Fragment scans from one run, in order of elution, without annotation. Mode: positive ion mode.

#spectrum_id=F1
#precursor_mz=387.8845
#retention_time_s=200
# m/z;Intensität
110.0698;715
126.0533;1689
133.0908;734
136.0719;1226
141.0977;771
167.1147;1403
182.0769;975
195.1112;2145
197.1034;2759
197.1875;891
198.1341;1142
199.1115;1021
213.1401;1782
214.1270;5811
215.1295;928
223.1487;882
227.0971;1049
239.1582;1012
247.1630;1115
254.1435;1133
261.1642;2117
266.1511;1254
279.1341;3918
280.1331;1226
281.1331;1031
295.6936;1606
296.1928;1188
299.2171;2052
300.2214;836
309.6872;1848
327.2128;10000
328.2141;2832
335.2037;1198
358.2161;1226
358.7092;975
363.2039;1207

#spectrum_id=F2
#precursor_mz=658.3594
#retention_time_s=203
# m/z;Intensität
116.0671;1396
120.0828;1554
148.0620;2388
148.0883;1509
173.0942;1577
198.8888;1532
259.0937;2365
260.0903;1509
277.1062;1577
278.1031;2028
279.1325;10000
279.1849;1780
312.1999;1464
315.1608;1442
338.7988;1418
352.2112;1599
374.1280;1487
377.2489;1532
388.2314;1442
392.1270;2185
394.2073;3694
395.2094;1914
423.2234;1757
435.2525;1892
435.7595;1892
454.3026;1780
455.2692;1711
456.1476;1442
456.7082;1802
488.2455;2095
519.3011;2544
544.2787;2207
556.1974;1982
571.2017;1711
585.2982;4077
656.3378;4302

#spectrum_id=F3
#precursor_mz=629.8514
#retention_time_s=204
# m/z;Intensität
103.9171;1079
129.0981;1007
167.0341;1022
186.0987;978
261.1618;1281
279.1333;10000
280.1367;4934
301.6754;1367
309.6865;2676
310.1905;1755
358.2162;4675
358.7192;2605
406.7406;3064
407.2392;1554
423.3052;1007
424.2608;950
433.2057;1655
442.2576;1108
455.2646;1713
456.2707;1050
462.2775;1007
476.7917;1942
488.2733;1194
490.7864;1583
491.2911;2273
517.7040;1094
542.9354;1079
544.2720;1539
545.2739;1798
548.0751;964
571.0117;1079
611.7975;1554
618.3666;1079
619.3740;964
621.8544;1007
629.8494;4375

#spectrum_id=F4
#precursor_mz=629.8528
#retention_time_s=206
# m/z;Intensität
108.0737;1167
116.0685;1549
124.0559;1127
173.0965;2495
212.0997;1147
234.1267;1187
252.1828;1227
261.1543;1127
279.1348;10000
280.1337;2556
281.1414;1267
281.1714;1207
282.1423;1147
301.1820;1388
309.6918;2073
328.1087;1368
338.0930;1127
344.7191;1731
358.2173;2092
358.7151;4307
377.6738;1731
392.7528;1328
393.2533;1127
393.7383;1187
399.2403;1227
399.3953;1227
406.7405;2092
414.2500;1368
433.2017;1147
447.2207;1267
455.2693;1931
490.7888;1509
491.5294;1428
491.7763;1248
544.2640;2455
629.8535;1187

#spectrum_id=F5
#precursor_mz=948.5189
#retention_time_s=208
# m/z;Intensität
108.8748;704
195.1136;1108
203.0989;665
217.0950;861
226.1143;691
241.1284;756
244.1292;652
245.1301;1187
261.1411;873
299.0897;952
300.1131;861
301.1510;691
381.2359;769
405.2488;1317
411.2448;769
502.3012;730
528.3463;704
544.2720;1317
641.3382;1187
671.3987;834
688.8381;861
708.8226;730
738.3799;3416
739.3793;2178
739.4893;991
740.2841;691
740.3868;1329
741.3863;717
742.2975;1056
774.6735;678
825.8295;665
826.0408;665
835.4308;2673
946.4117;1121
946.7175;795
948.5156;10000

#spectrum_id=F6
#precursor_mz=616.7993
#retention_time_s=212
# m/z;Intensität
102.0550;1581
130.0491;7339
144.0639;1079
147.0756;8179
148.0783;1505
159.0918;2036
173.1246;4180
195.0721;1991
213.0828;1140
217.0846;1292
223.0676;1793
229.1218;1201
229.1509;1885
234.1092;4817
235.1095;1353
240.0975;1550
241.0798;3223
242.0849;1626
254.1254;1656
258.1052;10000
259.1069;2371
260.1904;1079
271.1905;1079
276.1194;7051
277.1208;1307
279.1281;2462
310.2698;1155
326.2484;1140
375.1827;2158
430.2201;1110
461.1566;1718
497.2558;1110
497.3150;1185
504.2768;1185
519.2366;1094
613.3373;1292

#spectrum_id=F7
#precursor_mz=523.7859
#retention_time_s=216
# m/z;Intensität
116.0680;3674
120.0789;10000
127.0624;1245
133.0631;1327
143.1180;1163
153.0690;1327
155.0848;1409
167.0874;1327
171.1136;2612
181.1149;1245
183.1538;1204
195.1084;2551
211.1437;1449
217.1617;1143
226.1135;1755
226.1585;1266
244.1343;1285
245.0888;1224
247.1346;1306
269.1353;1674
300.1822;1183
305.1727;1183
308.1689;1163
323.1687;1674
341.1825;2367
361.2204;1346
401.9801;1346
410.7438;1266
425.1829;1266
438.2350;2367
452.2482;1183
455.2377;1143
489.2709;1327
498.5022;1449
517.3086;1388
518.2729;2123

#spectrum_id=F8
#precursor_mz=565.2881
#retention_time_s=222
# m/z;Intensität
120.0792;2617
126.0550;1437
181.1195;2045
195.1119;2734
197.1237;1367
219.1496;7852
220.1551;2161
226.1168;1787
245.1457;1215
247.1444;4346
258.1097;1390
279.1341;10000
280.1377;2803
292.1671;5234
293.1733;2617
318.1765;1320
345.6701;1238
361.2192;1332
376.1864;5562
377.1885;1636
389.2161;4253
390.2195;1554
393.6920;1776
431.2347;3562
431.7300;2395
432.2391;1577
442.2188;5010
442.7212;1589
443.2280;2103
468.2562;1577
473.2343;2406
486.2734;1647
487.2716;1250
487.3057;1776
538.3004;1414
555.3293;1227

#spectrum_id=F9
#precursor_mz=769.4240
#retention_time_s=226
# m/z;Intensität
126.0535;677
166.0901;1293
169.0952;697
185.1255;667
195.1082;808
217.9455;646
226.1141;748
230.1078;697
259.1504;657
263.1375;1515
265.1530;687
279.1917;687
295.1745;798
302.1453;646
323.1698;2273
323.2208;899
324.1802;788
326.6736;657
352.1367;677
479.2973;1041
489.2580;697
507.2871;1475
528.3342;879
541.2047;646
585.3029;10000
586.3102;5332
587.3186;1737
594.2054;667
650.3878;697
651.3866;950
660.3708;889
764.4229;818
765.4229;2969
765.5516;798
766.4377;839
769.4297;1606

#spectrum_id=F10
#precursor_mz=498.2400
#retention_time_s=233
# m/z;Intensität
86.0951;2537
110.0709;7207
120.0788;3567
131.0441;2390
159.0910;2427
166.0898;2427
170.0794;2354
173.1366;2390
182.0802;5479
198.1072;2610
217.1336;3787
228.1384;2427
242.0924;2390
248.1551;2537
257.1124;2316
272.1447;3088
277.1334;4155
286.1446;2869
294.1652;2942
320.1731;10000
320.6809;3604
329.1480;5332
334.1709;6436
334.6709;2832
354.1759;2537
360.6776;2537
367.0480;2756
377.1906;2646
393.7001;2390
394.2027;4817
407.7025;5146
408.1976;2793
423.2126;8345
426.2097;2537
450.3295;2646
498.2367;3970

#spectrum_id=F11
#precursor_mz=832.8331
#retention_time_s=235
# m/z;Intensität
118.0804;1002
125.0362;1342
144.0640;984
169.1912;1138
183.0817;984
199.1802;900
204.0900;1256
207.0960;968
216.1031;951
229.1533;10000
230.1568;2072
231.1519;1019
232.0686;1171
280.1353;968
330.6770;1307
361.1080;1324
366.1306;1138
397.3076;1171
408.4235;883
409.7182;900
455.1701;984
540.7783;900
561.7289;1359
566.3557;934
579.1913;934
584.2176;951
639.2041;1409
644.5981;968
664.0220;1053
672.2330;984
709.0392;934
714.1778;917
777.1317;934
780.4380;1019
815.7599;917
828.2187;984

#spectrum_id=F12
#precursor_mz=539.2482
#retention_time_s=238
# m/z;Intensität
46.9043;981
98.0603;1270
120.0797;2327
129.1056;1154
130.1081;1250
133.0336;1212
136.0742;4231
136.0936;1346
149.0306;1000
175.1091;1000
186.0903;1096
195.0830;1173
204.0975;1096
205.1211;1154
206.0846;1000
215.0990;1019
215.1369;1038
226.1262;1154
231.1096;1135
232.1231;1000
233.1783;1115
235.1434;1115
249.1226;2749
261.0832;981
263.1378;10000
264.1406;2500
288.9440;1115
311.9887;1423
371.1726;1019
379.0730;1019
384.8813;1038
415.2250;1019
438.1898;1077
441.1159;1250
474.2309;1000
501.2145;1096

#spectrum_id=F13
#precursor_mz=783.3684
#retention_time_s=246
# m/z;Intensität
98.0624;1259
98.9186;1159
101.0854;1060
131.0760;1010
137.0858;1506
166.0874;1010
183.1493;3774
184.1509;1208
211.1403;5449
212.1488;2020
217.0717;1093
223.0728;1523
228.0677;1241
258.1098;1208
279.1341;1788
318.1769;2583
320.1670;1010
324.1238;1010
341.1377;1076
369.1389;7021
369.2167;1027
370.1448;3577
371.1577;1159
397.2252;1440
415.2339;10000
416.2332;3625
466.1883;4321
467.1971;1688
526.2413;1093
534.2526;1176
534.2688;1192
551.2828;2915
552.2845;1970
579.2751;2351
675.1956;1506
780.3557;1060

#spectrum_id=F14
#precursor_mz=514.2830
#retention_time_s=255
# m/z;Intensität
86.0433;2349
86.0975;6328
106.0516;2311
110.0770;2727
128.1272;2954
173.1278;6440
181.0459;3750
195.1108;2500
197.1276;3447
201.1260;2576
203.1012;10000
225.1223;6362
229.1135;3069
236.1108;2766
237.1360;4961
254.1664;3220
294.1471;3635
295.1575;2273
302.1644;2803
312.1494;5039
314.1648;3635
346.9072;2462
350.1706;2386
351.1633;2386
355.1936;2500
356.2891;2349
376.0834;2727
384.2109;2727
385.2014;3333
389.1089;3296
398.2300;2386
401.2252;3372
407.2219;3333
465.5612;2954
498.3217;2424
506.2702;3333

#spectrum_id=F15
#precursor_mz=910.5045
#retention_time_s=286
# m/z;Intensität
84.0816;1305
132.0771;1195
135.0060;1103
144.0595;1158
158.0930;1875
168.0650;1213
169.1332;10000
169.1617;1103
170.1381;1287
177.0667;1121
185.0724;1396
191.1770;1526
197.1266;1636
217.1333;1396
218.9444;1232
229.1541;4485
230.1553;1158
373.1504;2206
425.2741;5791
427.2888;1250
450.2399;1158
458.2422;2003
458.2943;1140
459.2386;1765
486.2339;3604
486.3250;1213
500.9418;1232
508.9441;1287
538.3525;1121
583.2957;1581
654.3640;1729
682.3560;4431
683.3470;2390
684.3607;1360
733.2703;1121
781.4002;1121

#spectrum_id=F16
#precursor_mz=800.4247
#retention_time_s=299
# m/z;Intensität
133.0568;574
134.9990;574
138.0535;583
169.1334;720
176.1078;547
195.0361;574
216.1415;537
229.1542;10000
230.1604;2277
231.0859;583
246.0649;519
373.1517;1311
403.1744;510
458.2391;901
486.2393;1658
487.2365;720
501.7941;528
508.2195;865
523.7602;583
555.2659;856
556.2780;656
559.2404;601
633.9590;501
650.3412;519
650.7968;519
651.3561;747
654.3687;1029
654.4380;501
665.5557;610
668.3430;510
669.3676;720
672.3373;537
682.3522;966
705.3453;646
706.3488;656
752.3926;629

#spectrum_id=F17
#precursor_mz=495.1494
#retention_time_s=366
# m/z;Intensität
84.0811;2012
86.0046;754
98.9760;1243
105.0734;961
124.9919;769
125.0297;917
142.9986;858
149.0626;636
154.1215;858
158.0105;887
195.1082;1095
231.0193;1332
232.8357;606
252.1293;873
259.9637;1006
265.0784;577
275.7906;1021
293.8988;799
295.1919;843
308.9872;799
337.0848;887
338.9597;991
346.1785;533
349.9576;725
373.1404;606
383.9542;577
405.1604;784
436.7725;977
437.1945;10000
438.1935;1598
438.2399;606
439.2001;606
471.1715;562
479.1359;695
481.2700;799
491.1811;799

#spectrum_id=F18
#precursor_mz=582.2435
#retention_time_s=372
# m/z;Intensität
110.0707;1068
113.1093;943
120.0804;1353
165.1125;818
217.1300;997
223.9373;801
227.1706;978
230.9645;836
232.8353;801
260.1588;1282
288.9303;925
293.1014;997
322.8755;925
327.2732;872
340.9200;1032
343.2916;997
349.2323;1263
370.6977;890
380.1767;1032
389.1948;765
390.4075;890
401.0369;783
416.0354;925
430.1458;729
433.0449;783
436.1613;925
437.1937;10000
438.1946;2242
438.2539;997
439.2039;1512
439.5306;712
448.9409;961
449.0377;925
478.0261;729
499.1248;854
528.3138;1174

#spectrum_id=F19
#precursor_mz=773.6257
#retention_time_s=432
# m/z;Intensität
81.0828;762
95.0832;650
120.9752;700
135.1422;850
139.0571;687
161.0963;775
164.0084;1100
169.0723;825
184.0734;10000
186.0768;825
195.0108;875
197.1123;850
205.0983;700
279.2708;675
285.0644;712
293.2139;712
305.1704;700
339.2825;1138
385.2697;1038
385.3157;737
411.2930;725
464.3393;762
516.2028;837
555.1285;687
605.5975;725
628.8679;787
629.5410;687
631.5149;938
632.5228;950
635.5728;675
723.4888;687
729.4831;825
729.6241;700
769.5085;687
770.5958;675
771.5716;850

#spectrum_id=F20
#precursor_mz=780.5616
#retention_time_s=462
# m/z;Intensität
91.0559;487
93.0701;383
97.0568;411
99.0766;439
107.0919;432
111.0844;460
120.0955;550
146.9967;446
163.1487;453
183.1298;383
184.0723;10000
201.1711;474
218.0856;383
218.2471;383
248.2454;453
263.2360;467
264.2642;418
279.2172;383
311.3284;481
323.3003;404
337.2669;467
344.2310;383
361.2726;940
385.2798;390
386.2681;627
387.2971;961
390.3069;696
392.3222;550
417.2989;467
520.3428;453
542.4835;634
590.5118;418
597.5137;383
641.5804;460
721.4769;1066
723.4982;752

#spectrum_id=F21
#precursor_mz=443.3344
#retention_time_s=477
# m/z;Intensität
140.0647;1188
140.9861;1229
142.9473;667
149.1281;1417
153.0572;1250
162.9410;1459
189.1593;1083
213.9811;1000
215.1284;1063
261.1349;729
295.1474;1208
296.2994;1125
297.0116;1354
328.2850;875
337.2125;709
338.3451;875
376.0412;833
406.0210;1271
419.2127;521
427.3062;958
443.3361;10000

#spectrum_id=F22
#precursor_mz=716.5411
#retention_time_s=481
# m/z;Intensität
93.0684;573
109.1052;449
110.1042;464
117.0523;418
125.1275;387
130.0515;495
135.1168;890
136.1215;410
138.1351;403
146.0153;488
146.9898;495
155.0111;387
167.9782;387
169.0724;426
184.0736;10000
184.1188;557
185.0757;789
186.0806;472
193.1692;464
209.1552;395
239.2378;666
240.0954;379
245.2296;364
264.2665;403
277.1688;457
306.2848;542
311.2555;426
335.9833;518
337.2717;666
343.0194;418
378.2703;495
481.3442;371
575.5062;2190
576.5016;1200
577.5200;2314
578.5195;1602

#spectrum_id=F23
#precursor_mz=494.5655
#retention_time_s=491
# m/z;Intensität
89.8837;737
136.8529;1403
140.0668;971
155.0109;756
173.1259;1079
192.0846;809
236.9206;863
244.9927;1223
266.1632;486
280.9707;1043
301.0122;737
315.1600;899
321.2094;809
371.2986;1241
423.3083;558
450.2894;953
451.3531;540
475.3350;648
478.5562;594
490.2509;648
491.4444;450
494.5619;10000

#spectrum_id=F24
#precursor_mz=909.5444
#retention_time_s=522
# m/z;Intensität
81.0667;1096
137.1346;1515
146.9777;1353
184.0718;4849
186.0335;1328
203.1955;1096
204.1942;1515
242.2812;1282
267.1635;1469
283.0197;10000
284.0251;1282
310.1448;1305
339.2927;1305
341.3060;2448
440.4777;1142
507.3037;1212
529.1006;1422
532.3889;1376
606.5718;1235
627.5350;2542
628.5430;2681
643.2872;1166
649.1136;1584
649.5153;2028
650.5375;1794
664.4632;1376
674.2401;1166
725.5387;1142
727.5767;2168
768.4838;1166
783.5239;1189
792.6068;1166
795.5106;1096
871.5411;1119
906.6954;2705
909.5486;4639

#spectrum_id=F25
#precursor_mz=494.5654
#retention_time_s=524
# m/z;Intensität
123.9474;530
181.1210;540
183.0523;434
184.0738;1091
190.1147;731
208.1360;381
215.1546;540
216.0975;371
219.1797;625
220.1284;508
234.1115;635
236.1263;752
242.2875;593
252.0505;381
252.1230;477
267.1898;530
271.2668;498
282.0086;551
282.2724;678
285.8943;614
311.9751;540
334.1677;424
335.1533;403
415.2741;742
439.7981;371
443.4785;434
468.7884;339
479.3361;635
492.4464;456
492.8170;424
494.5674;10000

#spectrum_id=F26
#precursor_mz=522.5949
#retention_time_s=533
# m/z;Intensität
82.9425;1044
122.0842;1119
139.0502;987
152.0039;664
161.0560;1006
163.0831;930
165.1689;1082
181.0860;1119
184.0712;1119
184.0945;1215
197.1012;948
202.0890;892
202.1088;664
207.1419;664
222.1147;740
225.0723;1138
264.1189;1196
270.3096;664
271.3255;797
279.1381;835
291.1345;759
331.6648;835
372.1845;1119
377.2794;683
383.3192;835
425.9019;854
469.1367;911
477.3155;664
483.2738;911
506.5203;721
520.5765;683
522.5948;10000

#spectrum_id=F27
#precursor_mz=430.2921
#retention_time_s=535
# m/z;Intensität
66.9140;1351
104.1075;1294
121.0617;1255
121.0998;1081
137.1344;1216
138.1256;811
139.0710;1235
144.0400;1351
149.0541;1062
150.0420;792
150.0858;1197
156.0770;1100
162.0842;830
167.0720;1062
182.0527;965
184.0727;1023
193.1579;656
195.1380;772
210.1249;1274
217.1445;965
252.1288;695
263.1040;734
291.0391;850
311.2901;1294
318.1656;3552
319.1641;695
319.2351;772
321.3590;1081
329.1890;1023
354.2016;888
374.2254;1062
397.1726;1081
412.3535;830
428.3087;1506
428.3445;792
430.2929;10000

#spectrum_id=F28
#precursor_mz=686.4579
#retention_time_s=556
# m/z;Intensität
86.0947;1405
98.9797;1037
134.1225;1337
149.0598;1636
161.1263;1037
177.0001;1221
177.1112;1613
184.0733;7856
205.1351;1383
219.1786;1152
224.1097;1060
260.1779;1221
268.1614;1267
279.1235;4907
280.1216;1360
300.1746;1245
303.1265;1129
325.2668;1221
326.2668;1451
335.1822;3064
339.2810;2603
340.2898;945
365.1494;1290
397.1566;968
427.1676;1083
427.3176;968
445.1827;10000
446.1841;1267
447.1988;991
501.2317;1360
502.2465;968
503.3969;1589
629.4005;968
631.6717;1152
682.7305;1152
683.6190;1037

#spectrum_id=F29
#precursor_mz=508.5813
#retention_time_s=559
# m/z;Intensität
89.0602;1150
162.9968;1252
184.0702;1581
204.0834;1088
240.2402;1212
242.2811;760
247.0447;1315
264.2633;862
271.1520;965
274.1423;739
283.1747;965
283.2617;1129
283.8508;760
284.2897;822
288.9745;780
311.3396;1047
327.1656;1006
329.7091;1006
353.2301;1212
375.3244;945
377.2332;718
382.3307;739
399.1922;822
411.1521;718
415.4359;1006
419.5016;698
449.2446;965
450.2311;822
464.3053;883
465.5312;801
467.6782;883
499.9428;801
504.2144;698
504.5091;760
506.5740;801
508.5798;10000

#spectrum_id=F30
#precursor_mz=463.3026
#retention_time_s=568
# m/z;Intensität
128.0867;737
141.0474;646
154.0523;723
187.0680;530
191.0394;555
195.0081;452
195.9308;569
199.0260;375
207.1276;737
218.0421;672
240.0211;555
286.3010;452
310.3022;426
312.2558;426
349.1955;672
351.1752;3062
352.1850;465
353.2008;737
354.1909;439
395.4517;698
407.2408;646
443.3024;478
444.2782;607
447.2749;569
450.9104;414
457.8470;633
458.7450;297
460.3174;426
461.3032;788
463.3027;10000

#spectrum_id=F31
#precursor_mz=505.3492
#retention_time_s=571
# m/z;Intensität
145.1329;3618
169.0908;3157
195.1334;2302
229.1801;3289
244.8566;2302
256.2943;4343
256.8515;3027
270.3107;5195
279.0822;3816
309.2671;3948
311.3121;2368
324.1171;2632
343.3330;1710
390.4675;3157
391.2079;3354
392.2214;3354
392.2686;2764
393.2222;6514
412.9687;1908
435.8636;3157
461.3510;2632
465.3133;3750
474.2969;3027
481.4236;3618
502.4760;3157
503.3224;7563
505.3507;10000

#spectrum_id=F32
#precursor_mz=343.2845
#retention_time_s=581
# m/z;Intensität
82.0647;1528
98.9856;1384
100.1141;1157
124.9983;1116
131.0666;971
157.8102;1488
161.1465;1281
165.1123;579
184.0716;10000
185.8732;703
186.0792;764
214.1143;1426
222.2179;1033
240.2643;806
256.2664;1447
264.2662;6509
265.2762;847
266.2720;785
276.1729;1074
282.0312;496
285.1545;1591
296.2898;1198
300.2812;826
326.1553;1053
341.2617;1343
341.3918;1136

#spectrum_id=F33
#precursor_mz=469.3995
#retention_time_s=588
# m/z;Intensität
95.0832;2559
109.0983;1351
121.1030;2346
122.0600;1398
123.8388;1493
125.0593;2394
135.1052;1754
136.1115;2203
137.0936;4004
137.1110;1422
150.0898;4124
153.0276;1398
153.0534;3911
156.1070;1398
164.1051;1967
165.1184;1801
171.0643;3081
182.1203;2725
183.1167;1445
190.0928;2037
192.1029;2062
194.1125;1659
200.1327;1422
210.1110;4622
228.1226;6064
243.2847;1422
249.0683;3625
283.9278;2109
295.2019;1422
305.1305;2961
319.2995;1375
360.2114;3933
361.1912;10000
413.2589;1470
466.5373;8887
467.5430;5566

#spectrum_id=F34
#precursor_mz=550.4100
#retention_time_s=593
# m/z;Intensität
142.9377;3003
147.1121;1837
150.0909;1575
159.1193;1691
170.1442;1487
175.1082;5454
176.1156;1924
197.1308;1604
202.1234;6387
203.1088;3237
203.1257;2157
206.1182;1808
220.1047;1487
220.1318;2798
220.1696;1632
225.1197;1749
230.1178;2856
243.1304;2186
248.1272;10000
249.1298;4695
252.1229;1691
256.2589;1575
266.1391;5654
267.1375;1428
324.1523;1516
337.2482;2886
337.2927;2128
338.2579;1953
416.3440;1458
432.3506;1924
439.3148;2683
440.3149;1604
451.3665;1575
467.3848;1953
486.3492;2566
548.6132;3091

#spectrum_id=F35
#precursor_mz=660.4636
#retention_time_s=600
# m/z;Intensität
84.0687;1667
184.0741;1055
189.1263;1118
223.1777;1287
229.1194;1139
238.1034;1139
252.1259;1075
269.1555;1477
282.2755;1329
285.8167;1477
304.1731;1118
310.1621;1118
318.2027;1139
333.1453;1160
335.1420;1075
336.0891;1118
353.2050;1308
353.2337;1160
375.1779;1287
405.3160;1055
417.2707;3144
427.2278;1456
463.2709;1793
493.4521;1477
505.3308;1181
520.4617;1245
545.3878;1329
547.3322;1814
548.3687;1350
577.4557;2320
599.4496;3334
600.4377;2362
600.4453;1477
600.5547;1350
657.6169;1097
660.4636;10000

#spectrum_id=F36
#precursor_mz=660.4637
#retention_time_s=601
# m/z;Intensität
99.0392;2053
133.0841;2244
157.1320;2092
158.0779;2510
184.0703;2015
211.2043;1862
215.1196;2396
221.1588;2015
223.1441;1862
224.1477;2928
247.1822;1978
298.1465;2053
336.6833;1939
337.1503;2472
353.2102;6121
354.3481;2738
375.1878;1901
401.4952;1901
443.3359;3688
465.3329;4752
466.3467;2281
476.7236;2281
508.6029;1978
513.3526;1939
547.3270;2472
547.3683;2130
548.3307;2358
577.4575;2738
578.4751;2092
580.4602;1978
591.3830;2092
599.4384;4334
599.5470;3156
600.4400;2015
602.4710;2130
660.4650;10000

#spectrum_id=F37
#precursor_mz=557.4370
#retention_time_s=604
# m/z;Intensität
167.0853;537
230.1195;668
248.1923;653
264.2664;406
287.1828;609
304.3014;464
330.2903;668
332.3854;435
333.1796;682
355.1117;348
369.0883;740
386.3491;435
483.1993;624
489.3231;493
495.5607;566
496.3354;551
501.4282;464
509.5481;348
533.3154;638
546.4792;580
547.3486;537
548.9263;551
549.1546;406
553.9445;464
554.5529;421
555.3350;392
555.5458;769
557.4390;10000

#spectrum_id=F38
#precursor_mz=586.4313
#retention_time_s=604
# m/z;Intensität
101.1173;1170
113.9629;1097
121.0649;1188
129.0581;1572
133.0886;1334
139.8553;1170
161.0547;1865
163.0756;3218
165.0588;1207
167.0680;1462
181.0495;10000
182.0514;1974
193.0461;1719
193.1221;1207
194.0549;1334
207.0640;2358
209.0788;3984
211.0603;2505
213.0764;3035
213.1034;1115
214.0768;1188
221.1232;1188
225.0760;2139
229.0683;2157
235.0583;2010
235.1312;1170
242.2222;1188
253.0727;4114
254.0701;1682
263.1302;1737
267.1195;1152
269.1327;1884
285.1370;1902
291.1208;1115
309.1329;2725
384.2030;1170

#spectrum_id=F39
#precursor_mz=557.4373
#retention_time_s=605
# m/z;Intensität
133.0863;887
168.0399;583
184.0673;539
213.0890;359
228.1904;258
231.0989;729
310.2844;561
312.2870;583
313.2715;404
327.2024;696
380.2774;415
388.1679;583
413.3433;550
426.2830;370
428.2142;583
439.3471;415
448.2292;415
449.2652;561
494.5343;449
508.5844;696
510.5588;539
514.4110;370
541.1386;460
544.0141;460
554.9225;292
555.3487;494
555.3821;393
557.4410;10000

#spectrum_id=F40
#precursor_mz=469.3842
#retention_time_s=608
# m/z;Intensität
85.0995;286
93.0699;226
124.0729;260
133.0855;215
165.0864;279
171.0705;188
171.1355;264
181.1228;222
183.9886;185
207.7939;188
208.9963;252
215.2586;207
242.2836;467
243.2744;192
244.2987;230
268.2292;222
270.2940;173
277.1909;200
285.1741;192
307.7535;185
330.0941;173
374.2645;219
376.9807;211
410.0910;207
413.2209;166
422.0934;226
428.3076;170
460.0469;222
465.1819;185
465.7566;181
466.5319;4832
467.5341;2507
469.3836;10000

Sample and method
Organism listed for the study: Homo sapiens
Acquired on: maXis
Preparation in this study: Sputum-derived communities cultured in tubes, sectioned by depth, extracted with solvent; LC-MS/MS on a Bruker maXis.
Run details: material: sputum culture section
Study: 3D WinCF Tubes
